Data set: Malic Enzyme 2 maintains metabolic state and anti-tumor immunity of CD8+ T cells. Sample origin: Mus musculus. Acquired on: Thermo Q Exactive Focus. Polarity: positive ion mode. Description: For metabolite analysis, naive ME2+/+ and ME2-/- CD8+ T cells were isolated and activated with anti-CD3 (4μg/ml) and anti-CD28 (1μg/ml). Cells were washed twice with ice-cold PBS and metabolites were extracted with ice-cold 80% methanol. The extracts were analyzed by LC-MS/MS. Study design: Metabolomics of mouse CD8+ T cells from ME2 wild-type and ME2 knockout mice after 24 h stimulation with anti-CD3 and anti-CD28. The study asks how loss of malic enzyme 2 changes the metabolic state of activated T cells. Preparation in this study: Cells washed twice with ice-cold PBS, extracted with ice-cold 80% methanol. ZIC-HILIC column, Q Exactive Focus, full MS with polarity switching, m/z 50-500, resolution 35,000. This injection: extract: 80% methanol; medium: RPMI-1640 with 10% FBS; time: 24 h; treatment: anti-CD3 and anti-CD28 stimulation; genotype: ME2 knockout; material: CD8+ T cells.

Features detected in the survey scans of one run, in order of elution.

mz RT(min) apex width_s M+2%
472.785 14.32 3.4e5 12 -
352.894 14.32 3.2e5 12 -
238.913 14.32 3.1e5 13 -
196.943 14.32 2.8e5 13 -
376.297 14.32 2.7e5 15 -
526.773 14.32 2.6e5 7 -
568.783 14.32 2.5e5 11 -
490.883 14.32 2.4e5 15 -
468.731 14.32 2.4e5 12 -
302.904 14.32 2.3e5 18 -
510.741 14.32 2.3e5 11 -
278.830 14.32 2.3e5 16 -
336.890 14.32 2.2e5 12 -
432.869 14.32 2.2e5 9 -
530.818 14.32 2.1e5 12 -
512.874 14.32 2.1e5 12 -
486.837 14.32 2.1e5 7 -
434.839 14.32 2.0e5 11 -
368.220 14.32 1.9e5 13 -
572.741 14.32 1.9e5 8 -
280.949 14.32 1.9e5 22 -
478.742 14.32 1.8e5 15 -
574.721 14.32 1.7e5 9 -
430.793 14.32 1.6e5 11 -
204.927 14.32 1.6e5 20 -
632.763 14.32 1.6e5 5 -
472.776 14.32 1.6e5 11 -
530.846 14.32 1.5e5 8 -
430.766 14.32 1.5e5 10 -
474.783 14.32 1.4e5 11 -
318.783 14.32 1.3e5 15 -
375.098 14.32 1.3e5 5 -
743.435 14.33 1.1e5 29 16
316.920 14.34 2.2e6 19 -
392.906 14.34 1.4e6 18 -
370.754 14.34 1.3e6 16 -
180.871 14.34 1.2e6 15 -
232.842 14.34 1.2e6 15 -
316.785 14.34 1.1e6 15 -
235.920 14.34 8.8e5 15 -
276.831 14.34 8.7e5 16 -
274.852 14.34 8.5e5 13 -
212.043 14.34 8.0e5 6 -
292.882 14.34 7.6e5 13 -
177.878 14.34 7.1e5 17 -
376.788 14.34 6.0e5 17 -
372.752 14.34 5.5e5 13 -
220.941 14.34 5.5e5 23 -
318.918 14.34 5.5e5 19 -
79.990 14.34 5.4e5 23 -
374.808 14.34 5.0e5 7 -
356.855 14.34 4.9e5 15 -
396.790 14.34 4.6e5 15 -
374.827 14.34 4.5e5 12 -
414.762 14.34 4.3e5 11 -
441.188 14.34 4.0e5 27 -
476.744 14.34 4.0e5 17 -
124.923 14.34 3.9e5 20 -
528.848 14.34 3.6e5 9 -
454.832 14.34 3.4e5 11 -
390.831 14.34 2.9e5 17 -
454.697 14.34 2.9e5 9 -
474.765 14.34 2.6e5 13 -
276.850 14.34 2.4e5 13 -
676.657 14.34 2.2e5 13 -
222.899 14.34 2.2e5 19 -
320.877 14.34 2.1e5 12 -
614.656 14.34 2.0e5 6 -
494.767 14.34 2.0e5 9 -
135.080 14.34 1.9e5 32 -
552.809 14.34 1.8e5 7 -
276.868 14.34 1.7e5 5 -
98.926 14.34 1.6e5 15 -
488.808 14.34 1.6e5 16 -
510.664 14.34 1.5e5 5 -
398.788 14.34 1.5e5 12 -
376.807 14.34 1.5e5 5 -
258.878 14.34 1.5e5 15 -
452.757 14.34 1.4e5 6 -
336.862 14.34 1.4e5 13 -
605.018 14.36 2.1e6 6 -
642.974 14.36 1.3e6 6 -
680.930 14.36 7.3e5 6 -
334.864 14.36 6.7e5 19 -
314.845 14.36 5.1e5 17 -
452.699 14.36 5.0e5 16 -
176.881 14.36 4.2e5 10 -
414.743 14.36 3.7e5 15 -
234.840 14.36 3.6e5 19 -
154.942 14.36 3.2e5 27 -
237.918 14.36 2.4e5 16 -
378.786 14.36 2.3e5 13 -
508.666 14.36 2.3e5 14 -
217.107 14.36 2.2e5 49 -
406.012 14.36 2.1e5 5 -
578.698 14.36 2.1e5 8 -
627.000 14.36 1.8e5 6 -
338.832 14.36 1.5e5 5 -
534.702 14.36 1.3e5 5 -
405.009 14.38 2.1e6 6 -
